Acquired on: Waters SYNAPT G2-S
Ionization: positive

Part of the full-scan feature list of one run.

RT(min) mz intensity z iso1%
4.33 131.930 2.3e2 - -
4.33 90.976 1.8e2 - -
4.33 258.887 1.6e2 - -
4.33 229.859 1.1e2 - -
4.35 127.979 3.7e2 - -
4.35 190.935 2.3e2 - -
4.35 279.862 2.2e2 - -
4.35 261.907 2.1e2 - -
4.35 236.934 1.9e2 - -
4.35 281.100 1.8e2 - -
4.35 112.968 1.6e2 - -
4.35 309.936 1.5e2 - -
4.35 86.018 1.1e2 - -
4.35 177.126 1.0e2 - -
4.35 214.895 7.7e1 - -
4.36 230.886 3.4e2 - -
4.36 182.962 3.4e2 - -
4.36 279.866 2.5e2 - -
4.36 176.983 1.7e2 - -
4.36 127.956 1.0e2 - -
4.36 190.941 6.4e1 - -
4.38 98.984 2.6e2 - -
4.38 112.050 2.0e2 - -
4.38 170.096 1.2e2 - -
4.38 202.892 1.2e2 - -
4.38 141.933 9.0e1 - -
4.38 191.917 7.3e1 - -
4.38 217.858 2.9e2 - -
4.38 116.975 2.2e2 - -
4.38 138.964 1.6e2 - -
4.38 429.236 1.2e2 - -
4.38 173.870 1.1e2 - -
4.38 204.964 8.0e1 - -
4.40 219.056 2.3e2 - -
4.40 145.035 1.8e2 - -
4.40 186.900 8.3e1 - -
4.43 95.974 4.6e2 - -
4.43 200.144 2.2e2 - -
4.43 98.968 1.6e2 - -
4.43 193.919 1.5e2 - -
4.44 149.023 4.7e2 - -
4.44 184.884 2.4e2 - -
4.45 171.149 3.6e2 - -
4.45 98.972 2.9e2 - -
4.45 214.914 2.3e2 - -
4.45 189.936 1.4e2 - -
4.45 135.992 1.3e2 - -
4.45 130.065 1.3e2 - -
4.45 158.002 1.1e2 - -
4.45 178.907 1.0e2 - -
4.45 113.940 9.4e1 - -
4.45 392.814 1.8e2 - -
4.46 117.934 2.1e2 - -
4.46 168.013 1.1e2 - -
4.47 170.978 2.4e2 - -
4.47 234.932 2.2e2 - -
4.47 242.885 1.9e2 - -
4.47 624.635 1.7e2 - -
4.47 125.108 1.5e2 - -
4.47 112.972 1.4e2 - -
4.47 233.100 9.2e1 - -
4.48 138.971 2.2e2 - -
4.48 97.961 1.5e2 - -
4.48 101.940 1.1e2 - -
4.49 192.942 2.4e2 - -
4.49 144.080 1.6e2 - -
4.49 429.236 1.0e2 - -
4.49 412.761 9.7e1 - -
4.49 115.961 9.6e1 - -
4.50 142.966 3.1e2 - -
4.50 141.985 2.7e2 - -
4.50 135.990 2.4e2 - -
4.50 86.018 1.2e2 - -
4.50 134.942 1.2e2 - -
4.50 790.336 7.3e1 - -
4.51 219.896 1.2e2 - -
4.52 182.961 3.3e2 - -
4.52 179.926 1.1e2 - -
4.52 273.867 8.2e1 - -
4.53 230.890 4.6e2 - -
4.53 170.095 1.6e2 - -
4.53 145.034 1.6e2 - -
4.53 130.006 1.0e2 - -
4.54 209.927 3.6e2 - -
4.54 141.002 2.7e2 - -
4.54 99.968 2.6e2 - -
4.54 126.987 2.5e2 - -
4.54 154.982 2.1e2 - -
4.54 348.067 7.9e1 - -
4.56 114.971 2.9e2 - -
4.56 137.964 2.9e2 - -
4.56 100.932 1.9e2 - -
4.56 624.134 1.6e2 - -
4.56 140.068 1.6e2 - -
4.57 104.008 4.0e2 - -
4.57 290.861 1.4e2 - -
4.57 151.922 4.9e2 - -
4.57 209.981 2.7e2 - -
4.57 195.120 1.3e2 - -
4.57 186.899 1.2e2 - -
4.57 225.911 9.9e1 - -
4.58 124.956 3.3e2 - -
4.58 194.936 3.1e2 - -
4.58 112.051 1.2e2 - -
4.60 199.180 2.0e2 - -
4.60 429.238 1.3e2 - -
4.60 111.091 1.1e2 - -
4.60 115.007 1.1e2 - -
4.63 301.073 2.5e2 - -
4.63 233.076 1.6e2 - -
4.63 247.893 1.3e2 - -
4.63 190.943 8.2e1 - -
4.64 184.882 1.3e2 - -
4.64 392.811 1.1e2 - -
4.66 268.910 4.4e2 - -
4.66 218.106 1.6e2 - -
4.66 153.910 1.4e2 - -
4.66 195.929 1.2e2 - -
4.67 125.986 2.9e2 - -
4.67 103.956 1.7e2 - -
4.67 170.093 1.2e2 - -
4.68 126.971 5.1e2 - -
4.68 182.961 3.2e2 - -
4.69 171.148 2.5e2 - -
4.69 183.112 2.5e2 - -
4.69 177.956 1.2e2 - -
4.69 344.580 1.0e2 - -
4.71 190.932 4.0e2 - -
4.71 258.885 3.3e2 - -
4.71 143.958 1.5e2 - -
4.71 605.270 1.0e2 - -
4.72 194.118 3.6e2 - -
4.72 191.942 2.7e2 - -
4.72 208.944 1.6e2 - -
4.72 187.125 1.2e2 - -
4.72 168.013 1.0e2 - -
4.74 213.887 2.5e2 - -
4.74 98.972 1.9e2 - -
4.74 150.914 1.6e2 - -
4.74 134.942 1.3e2 - -
4.74 219.894 1.0e2 - -
4.75 94.965 5.1e2 - -
4.75 413.264 1.4e2 - -
4.75 616.647 1.1e2 - -
4.75 177.126 1.0e2 - -
4.75 219.900 8.5e1 - -
4.76 279.865 2.1e2 - -
4.76 624.121 1.4e2 - -
4.76 93.974 1.1e2 - -
4.76 140.991 1.0e2 - -
4.77 115.964 1.7e2 - -
4.77 189.935 1.7e2 - -
4.77 140.959 1.1e2 - -
4.77 185.890 6.8e1 - -
4.78 183.112 3.4e2 - -
4.78 131.950 2.8e2 - -
4.78 208.941 2.7e2 - -
4.78 624.129 2.3e2 - -
4.78 195.120 1.9e2 - -
4.78 98.984 1.6e2 - -
4.78 179.065 9.2e1 - -
4.79 307.858 2.4e2 - -
4.79 197.129 2.1e2 - -
4.79 309.937 1.3e2 - -
4.79 233.073 1.2e2 - -
4.79 233.079 3.1e2 - -
4.79 149.023 2.6e2 - -
4.79 145.036 1.9e2 - -
4.79 597.673 1.4e2 - -
4.79 179.928 1.2e2 - -
4.81 171.151 2.3e2 - -
4.81 201.887 2.3e2 - -
4.81 158.002 2.2e2 - -
4.81 122.060 1.9e2 - -
4.81 218.107 2.8e2 - -
4.81 152.057 2.5e2 - -
4.81 261.906 2.1e2 - -
4.81 429.237 1.8e2 - -
4.81 102.954 1.1e2 - -
4.81 140.068 9.8e1 - -
4.82 172.976 2.4e2 - -
4.82 170.978 2.1e2 - -
4.82 166.957 1.5e2 - -
4.82 234.931 1.2e2 - -
4.82 200.143 9.1e1 - -
4.85 161.096 2.8e2 - -
4.85 158.960 1.7e2 - -
4.85 428.034 1.1e2 - -
4.86 179.918 2.6e2 - -
4.86 144.081 2.3e2 - -
4.86 131.930 2.1e2 - -
4.86 219.050 2.1e2 - -
4.86 275.887 1.7e2 - -
4.86 112.052 1.3e2 - -
4.86 174.128 8.0e1 - -
4.87 617.145 2.2e2 - -
4.87 242.887 1.2e2 - -
4.87 241.883 3.6e2 - -
4.87 92.966 1.4e2 - -
4.87 105.033 1.3e2 - -
4.88 348.068 2.5e2 - -
4.88 112.967 1.8e2 - -
4.88 140.996 1.0e2 - -
4.89 136.061 3.9e2 - -
4.89 195.122 2.4e2 - -
4.89 192.937 2.0e2 - -
4.89 413.262 1.6e2 - -
4.89 161.094 1.2e2 - -
4.91 136.931 5.0e2 - -
4.91 214.915 4.6e2 - -
4.91 102.013 3.5e2 - -
4.91 171.148 2.2e2 - -
4.91 138.991 2.1e2 - -
4.91 145.034 1.7e2 - -
4.91 347.815 1.5e2 - -
4.91 158.085 1.5e2 - -
4.91 101.965 1.3e2 - -
4.91 82.013 8.6e1 - -
4.92 112.971 1.9e2 - -
4.92 98.984 1.5e2 - -
4.92 109.969 1.9e2 - -
4.92 168.954 1.9e2 - -
4.92 154.977 1.5e2 - -
4.92 648.268 9.1e1 - -
4.94 246.862 3.1e2 - -
4.94 262.855 1.7e2 - -
4.94 409.967 1.4e2 - -
4.95 122.059 1.6e2 - -
4.95 307.859 1.5e2 - -
4.95 140.960 1.1e2 - -
4.95 210.933 1.1e2 - -
4.96 191.939 3.9e2 - -
4.96 261.907 1.6e2 - -
4.96 184.992 1.4e2 - -
4.96 426.989 8.7e1 - -
4.97 116.976 2.9e2 - -
4.97 790.343 2.9e2 - -
4.97 258.883 2.5e2 - -
4.97 232.890 1.7e2 - -
4.97 167.915 1.7e2 - -
4.97 187.095 1.4e2 - -
4.97 125.106 1.2e2 - -
4.97 260.885 1.1e2 - -
4.97 136.111 1.0e2 - -
4.97 233.075 1.0e2 - -
4.99 104.009 2.9e2 - -
4.99 688.150 1.6e2 - -
4.99 219.933 8.9e1 - -
5.00 201.887 3.2e2 - -
5.00 137.964 4.6e2 - -
5.00 184.884 2.9e2 - -
5.00 156.042 2.8e2 - -
5.00 624.631 2.3e2 - -
5.00 245.894 1.6e2 - -
5.00 189.941 1.4e2 - -
5.00 86.953 1.2e2 - -
5.00 115.979 9.6e1 - -
5.01 155.972 2.1e2 - -
5.01 189.935 1.3e2 - -
5.01 219.897 1.3e2 - -
5.01 125.963 1.2e2 - -
5.01 187.124 8.9e1 - -
5.02 139.962 1.7e2 - -
5.02 173.049 1.4e2 - -
5.05 89.940 3.0e2 - -
5.05 173.870 1.7e2 - -
5.05 262.858 1.7e2 - -
5.05 140.068 1.6e2 - -
5.05 179.064 1.4e2 - -
5.05 183.920 1.0e2 - -
5.05 234.932 8.9e1 - -
5.06 136.062 3.1e2 - -
5.06 127.980 2.2e2 - -
5.06 395.672 1.5e2 - -
5.06 392.810 1.4e2 - -
5.06 175.920 1.3e2 - -
5.06 179.927 1.3e2 - -
5.07 199.180 1.7e2 - -
5.07 371.538 1.1e2 - -
5.08 112.955 4.6e2 - -
5.08 218.929 2.8e2 - -
5.08 138.971 2.0e2 - -
5.08 138.962 1.9e2 - -
5.08 157.898 1.4e2 - -
5.09 125.986 2.8e2 - -
5.09 197.127 2.3e2 - -
5.09 136.112 1.4e2 - -
5.10 182.962 3.6e2 - -
5.10 130.065 1.4e2 - -
5.10 225.911 1.4e2 - -
5.10 112.051 1.4e2 - -
5.12 347.819 2.1e2 - -
5.12 112.970 1.9e2 - -
5.12 158.960 1.7e2 - -
5.12 153.911 1.4e2 - -
5.12 88.981 1.4e2 - -
5.12 122.059 6.8e1 - -
5.13 348.065 1.9e2 - -
5.13 158.002 1.3e2 - -
5.13 196.001 8.1e1 - -
5.14 624.633 2.9e2 - -
5.14 117.934 1.8e2 - -
5.14 138.988 1.8e2 - -
5.14 141.110 8.8e1 - -
5.14 396.675 7.6e1 - -
5.16 790.335 2.1e2 - -
5.16 189.937 1.2e2 - -
5.17 135.992 2.0e2 - -
5.17 124.087 1.6e2 - -
5.17 179.917 1.6e2 - -
5.18 104.009 4.8e2 - -
5.18 115.964 1.4e2 - -
5.18 199.091 1.1e2 - -
5.18 182.028 1.1e2 - -
5.18 195.930 9.1e1 - -
5.18 93.973 7.9e1 - -
5.18 247.891 3.3e2 - -
5.18 688.151 2.3e2 - -
5.18 109.969 1.4e2 - -
5.20 97.961 2.2e2 - -
5.20 200.146 1.6e2 - -
5.20 98.970 1.6e2 - -
5.20 149.022 1.4e2 - -
5.20 158.087 1.4e2 - -
5.21 301.074 2.4e2 - -
5.21 118.085 2.2e2 - -
5.21 92.966 1.4e2 - -
5.21 114.091 1.1e2 - -
5.22 189.020 2.1e2 - -
5.22 101.940 1.9e2 - -
5.22 136.112 1.8e2 - -
5.22 187.094 1.5e2 - -
5.22 199.095 1.2e2 - -
5.22 145.954 1.1e2 - -
5.23 99.969 2.4e2 - -
5.23 103.955 1.8e2 - -
5.26 239.145 2.7e2 - -
5.26 114.965 2.5e2 - -
5.26 207.983 1.9e2 - -
5.26 222.958 1.8e2 - -
5.26 125.988 1.5e2 - -
5.26 167.916 1.3e2 - -
5.26 136.076 1.2e2 - -
5.26 328.877 1.1e2 - -
5.26 179.988 9.7e1 - -
5.28 246.860 2.3e2 - -
5.28 130.008 1.4e2 - -
5.28 140.967 9.6e1 - -
5.29 258.883 2.5e2 - -
5.29 307.859 2.4e2 - -
5.29 395.676 2.0e2 - -
5.29 177.957 1.4e2 - -
5.29 275.884 1.3e2 - -
5.29 163.038 8.2e1 - -
5.30 624.122 1.2e2 - -
5.31 239.148 4.8e2 - -
5.31 209.926 4.8e2 - -
5.31 143.958 2.5e2 - -
5.31 616.650 2.4e2 - -
5.31 112.970 1.4e2 - -
5.31 290.857 1.4e2 - -
5.31 140.068 2.1e2 - -
5.31 144.079 1.9e2 - -
5.31 138.972 1.5e2 - -
5.31 133.086 1.1e2 - -
5.32 219.054 5.6e2 - -
5.32 223.905 1.5e2 - -
5.32 138.963 1.4e2 - -
5.32 199.180 1.3e2 - -
5.32 236.938 1.2e2 - -
5.32 396.176 1.2e2 - -
5.32 197.889 5.8e1 - -
5.33 191.143 2.2e2 - -
5.33 194.936 1.7e2 - -
5.33 605.277 1.6e2 - -
5.33 138.055 1.1e2 - -
5.34 241.883 2.6e2 - -
5.34 295.834 1.5e2 - -
5.34 156.890 1.4e2 - -
5.34 181.108 1.0e2 - -
5.35 230.888 5.2e2 - -
5.35 348.071 3.0e2 - -
5.35 195.123 1.3e2 - -
5.35 100.933 1.2e2 - -
5.37 214.917 4.3e2 - -
5.37 141.934 1.5e2 - -
5.37 136.110 1.4e2 - -
5.37 309.936 1.3e2 - -
5.37 277.104 1.3e2 - -
5.37 210.929 1.0e2 - -
5.37 297.871 1.0e2 - -
5.37 182.960 3.4e2 - -
5.37 98.985 1.5e2 - -
5.37 215.088 1.2e2 - -
5.37 140.995 1.2e2 - -
5.37 328.875 1.1e2 - -
5.37 118.065 1.0e2 - -
5.37 105.954 6.4e1 - -
5.38 181.931 5.3e2 - -
5.38 236.938 3.0e2 - -
